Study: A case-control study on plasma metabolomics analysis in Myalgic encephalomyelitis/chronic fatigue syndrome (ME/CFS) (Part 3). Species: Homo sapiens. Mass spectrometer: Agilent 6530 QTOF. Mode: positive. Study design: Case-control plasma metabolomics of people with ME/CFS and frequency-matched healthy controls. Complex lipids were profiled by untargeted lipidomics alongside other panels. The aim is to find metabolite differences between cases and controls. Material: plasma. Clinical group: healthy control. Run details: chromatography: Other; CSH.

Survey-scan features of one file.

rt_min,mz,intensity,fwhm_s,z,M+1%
5.79,820.620,1.8e4,8,-,-
5.80,608.524,1.4e4,5,1,43
5.81,821.623,1.1e4,8,-,-
5.84,745.590,2.8e4,4,-,-
5.84,187.060,1.1e4,195,-,-
5.84,537.534,1.1e4,6,1,49
5.86,744.583,5.4e4,6,-,-
5.86,624.639,2.4e4,5,1,45
5.87,870.668,1.1e4,4,1,67
5.88,812.616,5.3e5,5,1,54
5.88,794.603,5.2e4,6,1,55
5.88,836.615,4.4e4,5,1,55
5.88,774.599,3.9e4,7,1,55
5.88,720.591,2.8e4,5,1,45
5.88,834.598,1.8e4,5,1,47
5.88,776.574,1.6e4,4,-,-
5.88,771.633,1.5e4,6,1,48
5.89,661.550,1.2e4,4,1,49
5.89,704.616,1.4e4,5,1,44
5.90,718.631,1.5e4,4,1,54
5.92,668.618,2.5e4,6,1,43
5.93,750.557,1.4e6,5,1,54
5.93,764.574,6.1e5,5,1,55
5.93,663.453,4.3e5,5,1,50
5.93,707.490,9.2e4,5,1,53
5.93,778.588,7.0e4,5,1,54
5.93,1342.922,4.3e4,4,1,91
5.93,680.479,3.4e4,5,1,52
5.93,746.604,3.4e4,9,1,44
5.93,634.539,3.3e4,6,1,50
5.94,736.541,5.2e4,5,1,61
5.94,722.523,2.8e4,4,1,45
5.94,685.435,1.7e4,5,1,49
5.94,1325.895,1.4e4,4,1,77
5.99,552.534,1.9e5,5,1,43
5.99,534.523,7.2e4,6,1,44
5.99,639.638,5.0e4,5,1,43
5.99,596.570,4.3e4,4,1,41
5.99,653.654,2.8e4,4,1,41
5.99,574.516,1.6e4,6,1,50
